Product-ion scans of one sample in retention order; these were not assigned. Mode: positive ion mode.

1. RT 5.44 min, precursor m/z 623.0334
540.0073 [100]
623.0314 [90]
477.9867 [36]
558.0150 [30]
475.9937 [21]
393.9728 [19]
455.9868 [17]
413.9767 [15]
415.9723 [14]
331.9527 [11]
541.0040 [11]
351.9583 [9]
289.9447 [8]
457.9856 [7]
559.0146 [6]
478.9843 [6]
395.9625 [6]
373.9704 [5]
333.9445 [5]
269.9379 [5]
125.9925 [4]
287.9522 [4]
353.9593 [4]
349.9630 [4]
329.9636 [4]
291.9350 [4]
352.9378 [3]
371.9658 [3]

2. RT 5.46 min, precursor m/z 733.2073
733.2031 [100]
478.2040 [83]
422.1464 [54]
448.1957 [49]
256.0027 [43]
257.9995 [23]
404.1367 [22]
479.2126 [19]
392.1336 [19]
449.1952 [13]
460.1967 [12]
423.1469 [11]
448.1315 [6]
405.1370 [5]
257.0017 [5]
322.1297 [5]
287.1493 [4]
350.1281 [3]
450.2074 [3]
184.0757 [3]
255.9573 [3]
461.1985 [3]
366.1175 [3]
186.9696 [3]
393.1655 [3]
376.1452 [3]
158.9733 [3]
394.1490 [2]

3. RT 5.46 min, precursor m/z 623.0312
540.0054 [100]
623.0333 [96]
558.0168 [41]
477.9896 [41]
475.9906 [28]
393.9706 [25]
455.9868 [25]
415.9713 [21]
413.9802 [14]
541.0091 [14]
331.9501 [13]
351.9596 [10]
289.9456 [10]
457.9788 [9]
391.9778 [6]
329.9551 [5]
395.9714 [5]
353.9555 [5]
373.9667 [5]
204.9748 [5]
559.0153 [5]
309.9503 [5]
248.9789 [5]
416.9564 [4]
478.9735 [4]
539.8666 [4]
274.9361 [4]
371.9692 [4]

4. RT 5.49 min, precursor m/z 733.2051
733.2001 [100]
478.2059 [85]
448.1924 [71]
256.0048 [67]
422.1512 [61]
287.1452 [36]
392.1338 [31]
731.2077 [29]
460.1927 [22]
449.1973 [17]
479.1939 [17]
220.0975 [17]
258.0020 [16]
404.1133 [15]
689.2222 [15]
717.2123 [15]
184.0725 [13]
404.1460 [13]
690.2295 [13]
422.0626 [12]
202.0841 [12]
691.2116 [11]
707.2113 [10]
392.1760 [10]
475.0828 [9]
718.2083 [8]
392.1014 [8]
569.3032 [8]

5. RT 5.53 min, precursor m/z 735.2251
717.2101 [100]
256.0035 [89]
376.1754 [75]
287.1466 [66]
733.2419 [64]
719.2166 [63]
649.1844 [62]
394.1781 [61]
336.1445 [60]
257.9998 [57]
651.1844 [40]
420.1965 [40]
459.0721 [38]
348.1801 [31]
220.0954 [29]
689.2138 [28]
718.2167 [27]
461.0630 [27]
720.2269 [23]
202.0870 [22]
288.1584 [22]
364.1762 [22]
395.1872 [20]
691.2126 [20]
337.1494 [20]
377.1785 [20]
269.1264 [19]
709.2252 [19]

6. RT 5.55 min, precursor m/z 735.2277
287.1505 [100]
256.0043 [53]
394.1863 [43]
735.2272 [38]
717.2079 [34]
257.9954 [31]
376.1739 [29]
649.1686 [26]
719.2167 [25]
336.1456 [23]
348.1818 [22]
220.0927 [20]
420.1988 [19]
733.2358 [19]
287.1110 [17]
691.2161 [17]
651.1696 [16]
718.2269 [16]
337.1449 [14]
395.1927 [13]
184.0720 [13]
719.1506 [13]
650.1946 [13]
364.1844 [12]
689.2384 [12]
202.0843 [12]
462.2174 [12]
406.1496 [11]

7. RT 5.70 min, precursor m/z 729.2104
729.2062 [100]
184.0733 [3]
417.1670 [1]
418.1853 [1]
355.1305 [1]
111.1199 [1]
643.9955 [1]
185.0824 [1]
613.2407 [1]
644.0452 [1]
97.1059 [1]
144.1157 [1]
149.0059 [1]
173.1373 [1]
190.0918 [1]
634.1426 [1]
117.0587 [1]
546.3848 [1]
302.1220 [1]
544.2382 [1]
673.1075 [1]
727.3837 [1]
259.0802 [1]
576.2708 [1]

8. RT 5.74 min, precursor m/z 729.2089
729.2092 [100]
184.0734 [2]
417.1607 [1]
418.1875 [1]
165.0607 [1]
666.4913 [1]
576.2766 [1]
499.0926 [1]

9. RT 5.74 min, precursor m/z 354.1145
220.0952 [100]
177.0760 [98]
256.0026 [61]
158.9769 [46]
203.0918 [44]
202.0866 [42]
231.0881 [36]
160.9735 [36]
258.0016 [35]
174.0928 [29]
147.0676 [26]
176.0676 [22]
190.0863 [21]
340.1393 [15]
204.1012 [14]
221.0987 [14]
238.0515 [13]
164.0698 [13]
178.0809 [12]
186.9684 [12]
287.1464 [11]
148.0773 [9]
239.0492 [9]
257.0083 [8]
188.9685 [8]
136.0769 [7]
159.9850 [6]
120.0775 [6]

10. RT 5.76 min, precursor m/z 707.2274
220.0976 [100]
475.0926 [91]
184.0736 [69]
477.0871 [56]
707.2234 [48]
689.2141 [45]
287.1480 [38]
691.2131 [36]
202.0818 [27]
690.2190 [24]
476.1006 [23]
259.1558 [22]
203.0935 [20]
164.0731 [17]
174.0964 [17]
255.9948 [15]
692.2090 [13]
162.0924 [12]
192.1001 [12]
288.1585 [11]
190.0868 [11]
447.0982 [10]
204.1008 [10]
257.9903 [10]
478.0893 [10]
434.2220 [10]
479.0915 [9]
245.1428 [8]

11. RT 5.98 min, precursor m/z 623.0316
540.0036 [100]
623.0336 [96]
477.9931 [45]
558.0161 [35]
475.9938 [28]
393.9693 [27]
415.9737 [21]
455.9816 [19]
331.9522 [17]
413.9798 [16]
541.0131 [12]
351.9616 [10]
289.9464 [9]
291.9402 [8]
353.9523 [8]
290.9219 [7]
373.9641 [6]
125.9947 [6]
477.9191 [6]
349.9603 [6]
274.9326 [6]
559.0179 [5]
204.9731 [5]
269.9420 [5]
416.9596 [5]
352.9433 [5]
478.9745 [4]
478.9976 [4]

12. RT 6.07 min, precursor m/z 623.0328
540.0082 [100]
623.0312 [85]
477.9920 [36]
558.0175 [31]
455.9843 [23]
393.9709 [23]
475.9941 [20]
415.9699 [18]
541.0089 [14]
413.9702 [13]
331.9536 [13]
289.9422 [9]
351.9578 [8]
539.9095 [7]
333.9435 [7]
290.9259 [6]
125.9924 [6]
457.9834 [6]
353.9524 [5]
457.9631 [5]
478.9803 [5]
287.9520 [5]
329.9528 [5]
391.9788 [4]
559.0268 [4]
414.9610 [4]
204.9734 [4]
373.9651 [4]

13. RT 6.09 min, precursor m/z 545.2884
142.9376 [100]
545.2811 [87]
485.2633 [13]
184.0744 [10]
339.2945 [8]
104.1038 [7]
146.9838 [6]
339.2707 [5]
459.2276 [5]
144.9361 [5]
543.2742 [4]
208.0012 [4]
441.2554 [4]
528.3139 [4]
486.2691 [4]
487.2788 [4]
109.0868 [3]
201.1629 [3]
227.1322 [3]
148.0014 [3]
449.3295 [3]
231.0634 [3]
489.2315 [3]
176.1573 [3]
342.1705 [3]
287.2463 [3]
508.2451 [3]
379.2820 [3]

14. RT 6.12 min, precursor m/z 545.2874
142.9389 [100]
545.2850 [87]
339.2925 [15]
485.2612 [13]
184.0780 [12]
195.0037 [11]
144.9379 [9]
148.0060 [7]
543.2661 [7]
459.2272 [7]
176.9862 [7]
160.9420 [6]
267.1034 [6]
173.1388 [5]
506.3282 [5]
361.2719 [5]
175.0307 [5]
121.0902 [4]
106.0361 [4]
146.9825 [4]
381.3217 [4]
201.1134 [4]
175.1514 [4]
261.2256 [4]
340.2697 [4]

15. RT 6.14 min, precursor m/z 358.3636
358.3657 [100]
340.3597 [10]
314.3428 [8]
106.0886 [7]
102.0904 [4]
210.0948 [4]
291.2316 [3]
227.1246 [3]
356.3509 [3]
134.0764 [2]
226.2240 [2]
159.1162 [2]
333.2758 [2]

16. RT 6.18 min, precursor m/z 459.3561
459.3576 [100]
135.1189 [11]
456.3152 [8]
439.3205 [6]
457.2152 [6]
141.0226 [6]
399.1640 [6]
184.0658 [5]
349.1479 [5]
227.1963 [5]
246.0771 [5]
260.0888 [5]
245.1944 [5]

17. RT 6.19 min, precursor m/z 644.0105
341.3030 [100]
188.0895 [52]
342.3050 [24]
152.0670 [13]
184.0767 [11]
560.3367 [9]
206.1009 [8]
170.0771 [7]
294.0790 [7]
111.1099 [7]
276.0530 [6]
561.3311 [6]
220.0220 [6]
140.0723 [5]
122.0644 [5]
122.0490 [5]
542.3074 [4]
189.1006 [4]
142.9392 [4]
268.2314 [4]
134.0579 [4]
543.3174 [3]
608.3528 [3]
134.9991 [3]
123.1251 [3]
285.2841 [3]
572.3349 [3]
144.0726 [3]

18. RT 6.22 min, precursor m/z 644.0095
341.3016 [100]
188.0943 [54]
342.3082 [29]
220.0366 [18]
560.3331 [15]
560.3018 [13]
152.0713 [12]
140.0717 [12]
542.3300 [10]
342.2690 [9]
184.0613 [9]
276.0634 [8]
122.0572 [7]
542.2693 [7]
123.0590 [7]
188.0400 [7]
189.0954 [6]
206.0925 [6]
543.3080 [6]
561.3528 [6]
343.3087 [5]
164.9137 [5]
112.0462 [5]
170.0879 [5]
339.2742 [5]
463.2338 [5]
286.9922 [5]
294.0631 [5]

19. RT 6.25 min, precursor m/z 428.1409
256.0062 [100]
258.0033 [78]
215.0941 [43]
242.1027 [32]
407.1569 [29]
426.3590 [25]
189.0778 [20]
216.0945 [18]
243.1050 [18]
158.9783 [17]
188.0872 [16]
378.1061 [16]
186.9717 [16]
271.1536 [15]
259.9971 [14]
377.1342 [13]
188.9684 [12]
203.0854 [12]
160.9736 [12]
257.0075 [11]
176.0741 [11]
187.0622 [11]
332.0878 [11]
350.1296 [11]
188.0632 [10]
259.0034 [10]
107.0503 [10]
105.0704 [10]

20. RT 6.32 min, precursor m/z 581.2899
142.9373 [100]
301.1396 [56]
164.9206 [18]
581.2822 [15]
143.9442 [9]
160.9489 [9]
148.0056 [8]
538.2269 [8]
157.0993 [8]
462.3244 [8]
461.3338 [7]
303.1222 [7]
184.0735 [6]
526.2989 [6]
332.4110 [6]
302.1494 [6]
393.2295 [6]
301.0727 [6]
301.2278 [5]
335.1270 [5]
97.0664 [5]
180.1036 [5]
421.3449 [5]

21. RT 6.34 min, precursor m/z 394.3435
362.3140 [100]
114.0663 [26]
394.3423 [21]
363.3257 [20]
109.1019 [12]
291.2815 [10]
281.2738 [10]
149.0226 [10]
124.0853 [8]
334.3326 [8]
111.1199 [7]
184.0601 [5]
235.0925 [5]
362.2301 [5]
364.3152 [5]
265.2289 [5]
115.0685 [5]
141.0961 [5]
97.0885 [5]
254.2563 [5]
256.1533 [5]

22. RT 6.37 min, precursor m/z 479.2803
381.3134 [100]
341.3024 [76]
382.3140 [27]
245.2232 [21]
161.0957 [15]
310.3058 [15]
161.1303 [13]
189.1629 [11]
175.1137 [9]
173.0955 [9]
149.1312 [7]
149.0984 [7]
135.1178 [7]
95.0862 [7]
147.1139 [7]
121.1032 [6]
107.0874 [5]
133.1029 [5]
175.1487 [5]
147.0817 [4]
269.1878 [4]
163.1119 [4]
246.2272 [4]
297.2237 [4]
229.1622 [4]
342.3049 [4]
143.0868 [4]
163.1468 [3]

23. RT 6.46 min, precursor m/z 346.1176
189.0761 [100]
203.0926 [71]
256.0049 [40]
190.0805 [27]
257.9993 [25]
158.9757 [23]
174.0900 [21]
178.0836 [19]
146.0952 [18]
132.0811 [17]
204.0921 [16]
245.1413 [16]
119.0731 [15]
134.0595 [15]
118.0629 [13]
192.1048 [12]
160.0759 [12]
160.9771 [12]
203.0499 [10]
186.9689 [9]
148.0752 [9]
162.0930 [9]
215.0998 [9]
176.0689 [9]
259.1606 [9]
322.1297 [8]
191.0933 [7]
188.9673 [7]

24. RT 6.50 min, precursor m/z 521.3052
184.0733 [100]
521.3042 [89]
104.1054 [16]
463.3024 [12]
142.9368 [11]
486.2636 [8]
341.3022 [6]
169.0505 [5]
185.0346 [4]
184.0006 [4]
463.2513 [3]
435.1951 [3]
257.1004 [3]
109.0963 [3]
505.2814 [3]
247.9189 [3]
124.9991 [3]
123.1196 [2]
185.1336 [2]
464.3005 [2]
185.0758 [2]
185.0585 [2]
257.1867 [2]
504.2664 [2]
169.1050 [2]
197.1442 [2]
282.2440 [2]
135.0058 [2]

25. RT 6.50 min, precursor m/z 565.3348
565.3348 [100]
507.3237 [8]
148.0031 [5]
142.9384 [4]
199.0800 [3]
528.2926 [3]
185.0303 [3]
437.1367 [3]
148.9933 [3]
169.0621 [3]
279.9439 [2]
495.2251 [2]
478.2213 [2]
562.3818 [2]
226.9670 [2]
317.1403 [2]
273.0835 [2]
421.2180 [2]

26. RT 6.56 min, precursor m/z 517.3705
517.3666 [100]
463.2953 [10]
126.0228 [8]
320.2440 [7]
337.2635 [7]
338.2524 [6]
211.1272 [6]
159.1200 [5]
213.1604 [5]
319.2493 [4]
227.1377 [4]
209.1383 [4]
107.0925 [4]
145.1051 [4]
181.1625 [4]
199.1504 [4]
215.1745 [4]
255.1515 [4]
411.2579 [4]
455.3099 [4]
462.1294 [4]
230.0155 [4]
463.1953 [4]
122.0618 [4]
184.0606 [4]
403.1670 [4]
170.0789 [3]
275.1078 [3]

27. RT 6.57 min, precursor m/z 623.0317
540.0079 [100]
623.0347 [86]
477.9896 [44]
558.0137 [34]
393.9678 [24]
455.9859 [21]
413.9769 [18]
475.9883 [18]
415.9726 [16]
351.9634 [14]
541.0080 [13]
331.9564 [11]
289.9427 [10]
353.9523 [9]
478.9953 [8]
329.9605 [7]
287.9466 [6]
239.0144 [6]
247.9353 [6]
125.9920 [6]
457.9912 [6]
559.0261 [6]
333.9489 [5]
290.9256 [5]
291.9401 [5]
292.9262 [5]
168.0046 [5]
395.9749 [5]

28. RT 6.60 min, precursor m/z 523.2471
142.9384 [100]
523.2430 [52]
184.0740 [18]
341.3070 [10]
521.2855 [5]
104.1092 [4]
144.9330 [4]
486.2682 [3]
155.0154 [3]
160.9491 [2]
201.1560 [2]
147.1142 [2]
131.0890 [2]
149.9919 [2]
185.0767 [2]
253.1885 [2]
245.0795 [2]
133.0984 [2]
148.0043 [2]
95.0879 [2]
98.9849 [2]
173.0166 [2]
246.0766 [1]
98.9460 [1]
361.2639 [1]
191.1418 [1]
230.1779 [1]
124.9995 [1]

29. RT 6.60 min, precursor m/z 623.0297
540.0051 [100]
623.0309 [96]
477.9868 [40]
558.0163 [28]
393.9685 [24]
475.9974 [22]
455.9880 [17]
331.9540 [16]
413.9735 [15]
415.9731 [15]
351.9566 [14]
541.0097 [12]
457.9756 [8]
142.9393 [8]
478.9829 [8]
287.9518 [7]
125.9889 [6]
333.9585 [6]
353.9531 [5]
289.9447 [5]
371.9648 [5]
391.9631 [5]
239.0139 [5]
540.9590 [4]
309.9497 [4]
204.9758 [4]
395.9628 [4]
269.9349 [4]

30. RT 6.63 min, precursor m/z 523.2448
142.9389 [100]
523.2412 [44]
184.0740 [36]
341.3049 [24]
521.3041 [11]
148.0042 [8]
354.2974 [6]
160.9531 [6]
161.1350 [6]
98.9777 [6]
104.1075 [4]
339.2855 [4]
177.1176 [4]
486.2693 [3]
144.9358 [3]
201.1590 [3]
521.2449 [3]
147.1284 [3]
189.1329 [3]
199.0614 [3]
227.1902 [2]
155.0163 [2]
143.9352 [2]
387.2455 [2]
129.0735 [2]

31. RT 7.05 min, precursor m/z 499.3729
499.3775 [100]
107.0887 [7]
201.1621 [7]
215.1740 [6]
328.1477 [6]
339.2717 [6]
201.1372 [6]
175.1426 [6]
269.2632 [6]
371.1692 [6]
95.0883 [5]
109.1024 [5]
288.1215 [5]

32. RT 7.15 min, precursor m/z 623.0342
623.0349 [100]
540.0066 [89]
558.0185 [37]
477.9900 [36]
475.9915 [25]
393.9682 [21]
455.9899 [21]
331.9502 [14]
413.9772 [13]
415.9708 [13]
541.0121 [12]
351.9596 [12]
289.9452 [8]
539.8930 [7]
457.9869 [7]
559.0226 [6]
373.9655 [6]
353.9610 [5]
394.9776 [5]
349.9677 [5]
395.9692 [5]
288.9351 [4]
478.9950 [4]
287.9415 [4]
329.9560 [4]
247.9203 [4]
476.9973 [4]
269.9422 [4]

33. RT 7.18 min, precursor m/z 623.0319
540.0069 [100]
623.0350 [89]
558.0164 [43]
477.9888 [39]
393.9697 [31]
475.9949 [28]
455.9792 [20]
413.9766 [20]
331.9513 [16]
415.9711 [15]
478.9851 [10]
395.9719 [10]
457.9885 [9]
351.9533 [8]
289.9423 [8]
353.9585 [8]
352.9493 [7]
540.9981 [7]
329.9631 [7]
287.9482 [7]
204.9690 [6]
245.9361 [6]
391.9738 [6]
274.9348 [6]
393.8963 [5]
371.9705 [5]
394.9715 [5]
333.9468 [5]

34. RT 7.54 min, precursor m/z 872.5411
804.5551 [100]
621.4841 [93]
805.5543 [70]
745.4806 [62]
146.9791 [55]
622.4842 [38]
746.4800 [31]
184.0729 [23]
806.5227 [18]
599.5051 [15]
623.4969 [14]
747.4846 [12]
805.4362 [11]
600.5048 [11]
804.4183 [11]
146.9525 [10]
164.9915 [9]
489.2382 [8]
622.3904 [6]
745.3415 [6]
313.2804 [5]
313.2534 [5]
621.3307 [5]
203.1770 [5]
502.3459 [4]
745.3143 [4]
145.1013 [4]
621.2827 [4]

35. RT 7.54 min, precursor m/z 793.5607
184.0734 [100]
782.5705 [13]
146.9830 [8]
621.4860 [8]
745.4885 [8]
185.0744 [5]
783.5647 [5]
622.4844 [4]
746.4808 [3]
784.5786 [2]
733.4739 [2]
778.5206 [2]
778.5569 [2]
793.5637 [2]
599.4926 [2]
651.5398 [1]
747.4777 [1]
186.0849 [1]
587.5027 [1]
719.4492 [1]

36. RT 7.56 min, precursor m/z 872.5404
804.5505 [100]
621.4833 [67]
745.4761 [52]
805.5555 [46]
146.9810 [37]
622.4916 [35]
746.4838 [27]
184.0744 [16]
599.4948 [15]
313.2691 [13]
623.4927 [12]
804.3872 [9]
747.4904 [9]
806.5710 [8]
806.5015 [5]
478.3283 [4]
146.9512 [3]
600.4915 [3]
805.4135 [3]
490.2310 [3]
601.5116 [3]
804.2837 [3]
146.9140 [3]
489.2244 [3]
203.1769 [3]
548.3083 [2]
748.4726 [2]
568.1663 [2]

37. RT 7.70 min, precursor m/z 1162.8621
804.5516 [100]
805.5574 [55]
745.4783 [34]
621.4863 [20]
746.4836 [17]
184.0734 [16]
806.5605 [15]
622.4814 [8]
782.5683 [5]
146.9819 [4]
747.4883 [4]
754.5436 [3]
807.5776 [2]
805.3724 [2]
599.4898 [2]
747.4340 [2]
623.4896 [2]
783.5835 [2]
732.5683 [1]
185.0720 [1]
780.5540 [1]
755.5361 [1]
804.1713 [1]
830.5568 [1]
600.5044 [1]

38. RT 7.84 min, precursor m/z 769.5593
184.0732 [100]
758.5714 [15]
721.4778 [10]
759.5706 [8]
146.9816 [8]
597.4817 [8]
185.0761 [5]
722.4763 [4]
598.4907 [3]
760.5719 [3]
575.5007 [3]
576.5036 [1]
723.4822 [1]
754.5200 [1]
124.9973 [1]

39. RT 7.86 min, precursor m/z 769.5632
184.0730 [100]
758.5655 [13]
721.4824 [8]
146.9819 [8]
597.4846 [7]
185.0766 [6]
759.5688 [6]
722.4836 [5]
598.4830 [3]
760.5721 [2]
575.5033 [2]
186.0774 [1]
754.5425 [1]
723.4818 [1]

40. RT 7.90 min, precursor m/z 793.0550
184.0728 [100]
780.5488 [60]
146.9819 [38]
781.5535 [33]
745.4759 [28]
621.4879 [26]
721.4756 [25]
746.4786 [14]
597.4819 [13]
722.4722 [12]
782.5615 [12]
185.0764 [11]
598.4885 [11]
622.4866 [8]
575.4992 [7]
599.4911 [5]
747.4880 [4]
623.4893 [4]
783.5796 [4]
781.4019 [4]
621.4016 [4]
600.5042 [4]
647.5009 [3]
164.9944 [3]
162.9577 [3]
780.3912 [3]
723.4985 [3]
737.4438 [3]

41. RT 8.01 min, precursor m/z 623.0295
540.0060 [100]
623.0306 [92]
477.9851 [39]
393.9730 [38]
558.0062 [37]
331.9549 [25]
475.9923 [25]
455.9860 [19]
541.0043 [18]
415.9786 [18]
413.9756 [14]
457.9861 [14]
269.9387 [13]
204.9767 [10]
559.0223 [10]
311.9763 [8]
413.8654 [8]
352.9424 [7]
373.9522 [7]
557.9337 [6]
478.9766 [6]
353.9370 [6]
208.9599 [6]
289.9438 [6]
351.9626 [6]
351.9299 [6]
394.9574 [6]
168.0003 [6]

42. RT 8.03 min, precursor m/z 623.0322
540.0043 [100]
623.0300 [77]
455.9849 [29]
477.9899 [27]
393.9659 [25]
477.9701 [24]
558.0225 [20]
475.9910 [20]
557.9921 [19]
413.9810 [17]
541.0117 [16]
415.9739 [15]
331.9428 [12]
204.9748 [11]
351.9582 [11]
559.0227 [11]
478.9987 [10]
292.9160 [8]
457.9706 [8]
351.9243 [7]
539.8879 [7]
540.9716 [7]
291.9398 [7]
496.0075 [7]
289.9450 [7]
274.9290 [6]
287.9403 [6]
267.9428 [6]

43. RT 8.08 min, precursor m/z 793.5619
184.0741 [100]
780.5490 [78]
146.9806 [51]
721.4732 [39]
781.5563 [36]
597.4846 [31]
623.4952 [23]
747.4942 [21]
745.4753 [17]
621.4848 [16]
722.4837 [15]
598.4902 [15]
782.5606 [12]
746.4814 [11]
651.5405 [11]
622.4962 [10]
748.4989 [9]
575.5068 [9]
599.4910 [7]
185.0747 [7]
652.5432 [6]
624.4974 [5]
576.5045 [5]
758.5718 [5]
601.4913 [4]
647.4974 [4]
783.5802 [4]
737.4520 [4]

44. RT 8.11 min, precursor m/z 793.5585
184.0735 [100]
780.5524 [81]
146.9824 [45]
781.5547 [38]
721.4812 [34]
745.4805 [22]
722.4805 [20]
597.4917 [17]
598.4861 [17]
623.5010 [17]
747.4890 [17]
621.4858 [14]
782.5573 [11]
651.5300 [9]
624.4977 [9]
748.4993 [8]
746.4661 [8]
575.5089 [8]
622.4920 [7]
758.5654 [7]
185.0758 [5]
781.4516 [5]
599.4854 [4]
652.5365 [4]
783.5662 [4]
164.9964 [4]
601.5135 [4]
576.5081 [4]

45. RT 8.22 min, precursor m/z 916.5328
780.5516 [100]
721.4706 [57]
146.9803 [50]
781.5596 [48]
597.4846 [37]
598.4964 [18]
722.4741 [17]
782.5562 [15]
781.5056 [15]
575.5045 [10]
721.3726 [9]
723.4841 [8]
597.4098 [7]
598.4305 [6]
781.4135 [6]
576.5029 [6]
783.5121 [6]
783.5686 [6]
780.3699 [5]
806.5745 [4]
203.1807 [4]
165.0059 [4]
724.4802 [4]
621.4662 [4]
805.5273 [4]
206.0649 [4]
780.3315 [4]
597.2933 [3]

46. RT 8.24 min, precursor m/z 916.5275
780.5540 [100]
597.4832 [47]
781.5540 [43]
146.9828 [43]
721.4741 [36]
598.4896 [24]
722.4647 [21]
575.5001 [17]
782.5567 [9]
722.4237 [8]
598.4217 [7]
597.4163 [7]
722.3818 [7]
848.5424 [6]
576.5265 [6]
465.2484 [5]
781.4272 [5]
184.0797 [5]
164.9935 [5]
324.9977 [4]
599.4576 [4]
361.2544 [4]
636.4683 [3]
525.3179 [3]

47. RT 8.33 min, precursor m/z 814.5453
184.0726 [100]
780.5546 [48]
781.5565 [26]
721.4830 [19]
146.9831 [18]
185.0736 [16]
597.4884 [11]
812.5015 [8]
782.5512 [7]
814.5555 [7]
722.4829 [6]
186.0710 [5]
810.5992 [5]
598.4816 [5]
780.3876 [4]
575.5052 [4]
722.4255 [4]
184.0212 [4]
806.5971 [3]
758.5371 [3]
597.4235 [3]
755.5404 [3]
811.6262 [3]
597.3281 [2]
627.5242 [2]
673.5103 [2]
622.4955 [2]
810.5478 [2]

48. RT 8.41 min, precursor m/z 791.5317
184.0724 [100]
146.9825 [75]
164.0087 [32]
597.4822 [27]
721.4799 [26]
649.5199 [24]
780.5562 [23]
747.4925 [22]
623.4921 [21]
650.5076 [14]
120.9680 [13]
575.5038 [12]
748.4960 [11]
624.5027 [10]
185.0749 [9]
722.4832 [9]
627.5278 [9]
781.5464 [9]
598.4908 [9]
621.4872 [9]
576.5109 [8]
601.5238 [7]
341.3078 [6]
186.0773 [6]
164.9969 [6]
651.5293 [4]
628.5354 [4]
782.5540 [4]

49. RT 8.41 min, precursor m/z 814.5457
184.0733 [100]
780.5531 [53]
781.5543 [30]
185.0753 [20]
597.4769 [17]
146.9807 [14]
721.4839 [14]
812.5246 [13]
186.0755 [7]
782.5572 [7]
814.5516 [6]
635.4941 [6]
759.4971 [6]
722.4219 [6]
722.4852 [6]
598.4709 [5]
811.6102 [5]
723.5024 [4]
810.5917 [4]
810.5404 [4]
806.5780 [3]
628.5383 [3]
575.4838 [3]
164.0126 [3]
780.3377 [2]
184.0198 [2]
621.4886 [2]
782.4838 [2]

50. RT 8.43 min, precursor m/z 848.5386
780.5509 [100]
146.9814 [65]
597.4846 [61]
721.4744 [57]
781.5543 [52]
598.4946 [26]
722.4811 [25]
575.4982 [22]
782.5618 [14]
576.5063 [9]
465.2354 [6]
723.4885 [5]
164.9916 [5]
781.4235 [5]
599.4931 [5]
147.9853 [5]
597.3888 [5]
184.0739 [4]
599.4597 [4]
722.3427 [4]
723.4423 [4]
441.2304 [3]
781.3740 [3]
783.5606 [3]
597.3429 [3]
782.4395 [3]
721.2814 [2]
721.3272 [2]

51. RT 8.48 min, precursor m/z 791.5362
184.0728 [100]
146.9806 [87]
164.0093 [42]
597.4789 [38]
623.4992 [33]
649.5146 [30]
780.5486 [28]
747.4953 [26]
721.4748 [23]
120.9678 [18]
650.5164 [17]
575.4994 [17]
185.0760 [14]
601.5154 [14]
624.4946 [13]
627.5321 [12]
598.4858 [12]
781.5576 [12]
722.4845 [11]
748.4908 [11]
164.9962 [10]
621.4875 [10]
745.4783 [8]
602.5289 [7]
465.2377 [7]
791.5428 [6]
341.3040 [6]
651.5197 [6]

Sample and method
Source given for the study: animalia
Instrument: maXis
Preparation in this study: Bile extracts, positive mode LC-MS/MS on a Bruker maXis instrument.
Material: bile
Method: positive mode LC-MS/MS, maXis
Dataset: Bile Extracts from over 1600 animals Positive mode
